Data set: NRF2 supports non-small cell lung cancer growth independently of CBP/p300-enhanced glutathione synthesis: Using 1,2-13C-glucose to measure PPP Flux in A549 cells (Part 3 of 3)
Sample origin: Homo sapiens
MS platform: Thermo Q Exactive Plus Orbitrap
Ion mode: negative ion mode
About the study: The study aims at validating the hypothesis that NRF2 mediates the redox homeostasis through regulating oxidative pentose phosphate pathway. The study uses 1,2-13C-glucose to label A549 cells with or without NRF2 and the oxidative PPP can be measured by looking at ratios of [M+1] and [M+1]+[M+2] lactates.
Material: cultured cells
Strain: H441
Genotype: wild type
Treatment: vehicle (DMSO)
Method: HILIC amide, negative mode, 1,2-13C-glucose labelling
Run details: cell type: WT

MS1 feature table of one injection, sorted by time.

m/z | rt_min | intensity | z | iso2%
60.016 | 2.84 | 3.5e6 | - | -
125.899 | 2.84 | 3.7e5 | - | -
139.984 | 2.85 | 1.6e6 | - | -
61.987 | 2.85 | 1.0e6 | - | -
96.968 | 2.86 | 4.4e6 | - | -
78.958 | 2.86 | 2.3e6 | - | -
174.946 | 2.86 | 5.1e5 | - | -
139.983 | 2.87 | 1.4e6 | - | -
70.945 | 2.88 | 9.2e5 | - | -
72.942 | 2.88 | 7.2e5 | - | -
130.041 | 2.88 | 3.3e5 | - | -
60.016 | 2.88 | 3.3e6 | - | -
125.899 | 2.88 | 3.6e5 | - | -
229.048 | 2.88 | 3.2e5 | - | -
61.987 | 2.89 | 1.0e6 | - | -
96.921 | 2.89 | 1.8e6 | - | -
96.968 | 2.89 | 1.1e6 | - | -
60.016 | 2.90 | 3.0e6 | - | -
60.016 | 2.91 | 3.0e6 | - | -
399.262 | 2.91 | 2.6e6 | 1 | -
134.046 | 2.91 | 1.6e6 | - | -
60.016 | 2.92 | 2.9e6 | - | -
96.968 | 2.93 | 1.8e6 | - | -
124.006 | 2.93 | 8.7e5 | - | -
258.055 | 2.93 | 3.1e6 | 1 | 9
294.032 | 2.93 | 4.0e5 | 1 | 38
224.067 | 2.94 | 8.2e5 | 1 | -
60.016 | 2.95 | 2.5e6 | - | -
242.140 | 2.95 | 3.8e5 | 1 | -
330.150 | 2.95 | 3.8e5 | 1 | -
108.901 | 2.96 | 2.2e6 | - | -
110.898 | 2.96 | 1.5e6 | - | -
78.958 | 2.96 | 1.4e6 | - | -
124.006 | 2.96 | 9.1e5 | - | -
132.945 | 2.96 | 6.1e5 | - | -
174.946 | 2.96 | 5.5e5 | - | -
128.034 | 2.96 | 4.2e6 | - | -
134.046 | 2.97 | 1.4e6 | - | -
70.945 | 2.97 | 1.1e6 | - | -
96.921 | 2.97 | 2.4e6 | - | -
182.040 | 2.97 | 3.9e5 | - | -
134.046 | 2.99 | 1.5e6 | - | -
130.041 | 2.99 | 4.7e5 | - | -
70.945 | 3.00 | 1.0e6 | - | -
72.942 | 3.00 | 9.4e5 | - | -
261.055 | 3.01 | 1.4e6 | 1 | 7
130.041 | 3.02 | 5.1e5 | - | -
61.987 | 3.03 | 9.9e5 | - | -
187.060 | 3.03 | 4.9e5 | - | -
72.942 | 3.04 | 9.7e5 | - | -
130.041 | 3.05 | 5.5e5 | - | -
70.945 | 3.07 | 1.3e6 | - | -
132.945 | 3.07 | 5.9e5 | - | -
166.017 | 3.07 | 3.4e6 | - | -
168.024 | 3.08 | 1.7e6 | - | -
181.050 | 3.08 | 8.3e5 | - | -
130.041 | 3.08 | 6.9e5 | - | -
72.942 | 3.08 | 1.1e6 | - | -
180.033 | 3.08 | 5.8e5 | - | -
61.987 | 3.09 | 8.7e5 | - | -
78.958 | 3.10 | 5.0e6 | - | -
174.946 | 3.10 | 1.2e6 | - | -
196.028 | 3.10 | 3.7e5 | - | -
134.046 | 3.10 | 1.6e6 | - | -
99.925 | 3.10 | 8.5e5 | - | -
130.956 | 3.10 | 3.7e5 | - | -
91.030 | 3.12 | 4.6e5 | - | -
134.046 | 3.12 | 1.5e6 | - | -
274.132 | 3.12 | 7.3e5 | 1 | 6
526.350 | 3.13 | 2.1e6 | 1 | 5
174.045 | 3.13 | 2.0e6 | 1 | 62
178.017 | 3.13 | 3.1e5 | - | -
96.968 | 3.14 | 3.1e6 | - | -
70.945 | 3.15 | 1.3e6 | - | -
215.032 | 3.15 | 6.1e5 | 1 | -
91.030 | 3.15 | 4.4e5 | - | -
72.942 | 3.15 | 1.2e6 | - | -
112.998 | 3.15 | 7.9e5 | - | -
158.081 | 3.17 | 6.2e5 | 1 | -
145.061 | 3.17 | 1.0e6 | - | -
387.250 | 3.17 | 4.8e5 | 1 | -
70.945 | 3.17 | 1.4e6 | - | -
172.957 | 3.17 | 5.7e5 | - | -
96.968 | 3.18 | 2.4e6 | - | -
134.046 | 3.18 | 1.7e6 | - | -
96.968 | 3.20 | 3.1e6 | - | -
232.925 | 3.20 | 7.0e5 | - | -
286.912 | 3.20 | 4.4e5 | - | -
124.006 | 3.20 | 3.5e5 | - | -
259.059 | 3.20 | 4.2e5 | - | -
132.867 | 3.21 | 2.5e6 | - | -
294.032 | 3.21 | 3.6e5 | - | -
145.061 | 3.21 | 1.2e6 | - | -
91.030 | 3.22 | 5.3e5 | - | -
128.891 | 3.22 | 4.1e5 | - | -
187.097 | 3.25 | 1.9e6 | 1 | -
162.838 | 3.26 | 5.2e5 | - | -
187.072 | 3.26 | 3.2e5 | - | -
91.030 | 3.27 | 3.4e6 | - | -
259.112 | 3.27 | 1.6e6 | 1 | 7
